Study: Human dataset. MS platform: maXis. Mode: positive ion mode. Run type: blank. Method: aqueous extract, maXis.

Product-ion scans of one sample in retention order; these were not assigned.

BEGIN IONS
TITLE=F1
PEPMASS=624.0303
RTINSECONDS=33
622.030 999
540.005 161
477.989 136
558.013 54
475.994 52
393.969 46
415.972 40
624.026 39
331.956 32
413.975 31
541.005 30
455.985 23
478.985 20
END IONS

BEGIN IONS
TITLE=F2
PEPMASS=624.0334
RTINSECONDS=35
622.030 999
540.005 151
477.990 49
558.016 42
455.985 42
393.970 40
475.994 38
624.034 29
541.009 26
415.970 25
413.977 24
331.955 23
395.961 20
END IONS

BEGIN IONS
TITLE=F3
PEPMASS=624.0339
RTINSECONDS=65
622.029 999
540.005 160
477.989 64
558.017 60
393.969 56
475.992 48
415.970 39
624.032 37
455.984 34
413.978 32
331.952 30
541.003 21
END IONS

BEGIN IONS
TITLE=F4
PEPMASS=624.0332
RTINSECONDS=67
622.029 999
540.003 178
477.987 71
558.015 57
393.971 40
455.985 37
475.992 36
624.033 32
413.979 29
415.972 28
541.005 21
END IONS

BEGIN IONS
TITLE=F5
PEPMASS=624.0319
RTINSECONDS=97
622.029 999
540.007 140
477.988 66
558.016 54
393.969 43
455.987 32
331.952 31
475.996 31
413.978 29
351.959 23
415.970 23
624.035 20
END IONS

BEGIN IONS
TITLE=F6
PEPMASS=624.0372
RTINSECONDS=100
622.028 999
540.006 148
477.989 59
558.014 57
455.985 32
475.992 30
624.030 29
331.953 28
393.968 28
415.970 27
541.008 24
END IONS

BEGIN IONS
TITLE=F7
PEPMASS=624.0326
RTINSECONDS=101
622.027 999
540.004 168
477.988 79
475.995 55
558.015 50
393.971 44
413.976 41
455.987 36
624.032 35
331.957 29
415.973 27
351.960 21
541.001 20
END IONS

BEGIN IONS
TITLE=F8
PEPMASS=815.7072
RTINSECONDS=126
184.073 999
629.543 143
631.571 134
207.993 103
630.547 101
341.293 86
628.555 82
633.577 79
605.543 74
363.279 66
622.015 64
367.242 62
344.978 58
579.667 58
END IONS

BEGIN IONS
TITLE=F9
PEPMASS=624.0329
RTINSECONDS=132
622.029 999
540.005 147
477.989 70
558.016 51
331.954 49
393.973 45
413.977 45
415.973 36
475.992 32
541.009 29
289.942 26
624.027 26
269.936 22
351.959 20
END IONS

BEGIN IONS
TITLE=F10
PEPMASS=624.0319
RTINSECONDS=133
622.031 999
540.006 184
477.989 72
558.015 64
393.973 50
455.987 49
415.973 40
351.958 31
541.008 29
413.973 28
624.034 26
331.952 25
475.990 25
267.943 23
END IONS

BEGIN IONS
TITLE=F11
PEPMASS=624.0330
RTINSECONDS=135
622.030 999
540.006 138
477.990 55
624.034 49
558.016 43
393.970 38
455.987 37
413.974 31
475.998 30
415.975 22
331.952 21
END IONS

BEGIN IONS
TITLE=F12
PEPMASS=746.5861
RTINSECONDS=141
605.558 999
184.078 764
606.566 711
264.279 247
607.573 240
603.536 233
95.086 225
135.118 192
339.304 190
482.329 177
123.128 170
265.264 153
577.534 151
505.287 150
END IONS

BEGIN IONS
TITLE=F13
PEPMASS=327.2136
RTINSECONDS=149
327.214 999
325.199 366
149.020 98
222.844 98
285.273 90
295.049 89
217.873 79
141.999 75
133.065 74
221.118 74
185.870 70
304.270 68
215.071 67
172.980 66
END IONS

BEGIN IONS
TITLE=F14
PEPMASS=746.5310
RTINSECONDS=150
605.521 999
184.064 717
606.525 472
603.508 225
339.278 150
111.109 130
308.281 128
604.516 128
340.281 121
577.496 118
607.531 118
95.079 117
265.239 113
578.490 112
END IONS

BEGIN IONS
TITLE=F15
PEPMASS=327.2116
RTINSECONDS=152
327.211 999
325.198 144
238.863 70
267.087 68
246.908 59
166.072 57
272.185 57
282.260 55
158.964 55
130.995 54
227.125 53
240.100 53
129.064 52
281.195 52
END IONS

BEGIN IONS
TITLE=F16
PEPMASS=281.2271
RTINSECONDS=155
149.012 999
150.016 420
149.122 104
109.094 102
121.092 88
105.065 80
121.019 78
107.078 59
149.039 50
151.021 49
175.100 47
192.062 47
188.839 46
123.107 46
END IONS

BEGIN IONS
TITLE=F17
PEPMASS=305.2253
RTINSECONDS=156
201.148 999
287.217 324
159.106 321
145.089 313
173.120 297
202.151 289
269.207 275
133.093 239
161.122 215
305.226 177
171.103 163
121.094 152
143.075 129
147.106 120
END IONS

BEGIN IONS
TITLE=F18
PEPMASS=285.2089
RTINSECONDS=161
285.209 999
121.098 137
135.076 115
145.095 111
143.079 106
149.129 103
243.161 100
189.126 93
119.079 86
163.105 80
128.058 79
157.093 79
107.081 78
105.066 76
END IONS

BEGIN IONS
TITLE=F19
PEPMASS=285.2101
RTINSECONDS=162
285.209 999
201.120 165
143.079 132
159.075 114
187.139 111
159.109 106
95.078 92
135.111 88
147.073 87
121.098 85
109.096 78
187.106 74
119.084 73
229.152 72
END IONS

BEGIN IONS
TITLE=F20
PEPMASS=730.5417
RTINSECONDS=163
339.276 999
184.067 457
340.278 189
337.260 161
307.285 146
392.278 125
342.283 117
111.114 109
393.285 91
151.143 91
727.435 87
466.322 85
313.263 82
587.509 82
END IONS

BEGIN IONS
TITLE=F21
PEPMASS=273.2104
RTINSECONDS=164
273.211 999
105.066 254
145.095 240
201.152 233
187.110 216
149.089 207
119.081 206
147.111 192
131.077 191
163.102 178
111.075 175
137.091 171
143.080 161
183.112 152
END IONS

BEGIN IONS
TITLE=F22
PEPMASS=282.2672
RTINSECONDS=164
121.094 999
159.109 694
201.120 690
135.111 602
145.095 598
171.111 558
143.081 538
223.135 530
129.065 470
109.096 461
171.071 461
111.075 453
197.095 437
241.182 437
END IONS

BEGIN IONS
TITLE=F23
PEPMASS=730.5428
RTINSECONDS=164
339.274 999
184.068 363
392.277 334
337.255 275
340.279 263
307.288 187
591.547 135
308.288 118
265.239 117
135.116 114
313.266 104
589.511 100
111.110 98
107.081 97
END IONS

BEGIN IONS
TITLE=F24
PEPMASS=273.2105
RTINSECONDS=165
273.210 999
258.188 704
201.157 431
111.076 359
163.102 355
145.096 349
119.079 248
149.090 241
109.099 240
161.089 237
97.061 235
135.075 232
131.083 223
189.121 210
END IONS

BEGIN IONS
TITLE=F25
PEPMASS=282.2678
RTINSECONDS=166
109.097 999
149.017 985
135.111 971
143.080 971
173.130 963
215.877 893
145.054 864
173.092 858
105.068 829
163.106 829
169.095 815
150.018 779
241.155 772
211.142 765
END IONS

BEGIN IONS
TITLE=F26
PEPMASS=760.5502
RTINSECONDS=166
184.066 999
185.067 135
577.491 124
578.487 55
124.990 46
760.559 43
338.266 38
337.264 36
155.001 34
758.547 34
340.280 33
352.259 30
341.288 29
365.272 27
END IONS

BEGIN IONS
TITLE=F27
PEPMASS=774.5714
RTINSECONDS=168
184.065 999
633.552 555
339.277 363
634.564 268
591.525 165
265.242 138
185.068 133
340.282 132
631.536 129
603.510 107
630.520 106
632.546 98
155.001 91
635.568 86
END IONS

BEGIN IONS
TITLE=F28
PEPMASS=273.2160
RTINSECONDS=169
273.216 999
145.099 285
163.112 264
201.156 235
135.114 213
97.063 212
215.139 211
191.140 209
119.086 182
258.184 180
173.128 178
177.161 175
143.079 172
179.139 170
END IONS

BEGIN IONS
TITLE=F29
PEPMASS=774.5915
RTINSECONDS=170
184.070 999
633.572 350
634.582 218
339.285 203
185.071 164
631.553 127
591.537 95
124.998 94
265.246 92
135.109 58
109.098 55
340.285 54
632.555 52
338.296 50
END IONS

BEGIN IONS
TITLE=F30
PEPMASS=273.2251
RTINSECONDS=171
273.224 999
201.167 290
258.202 288
188.125 284
171.123 259
143.089 255
257.233 208
191.142 203
217.162 195
163.117 189
255.213 189
97.069 184
147.084 183
137.099 180
END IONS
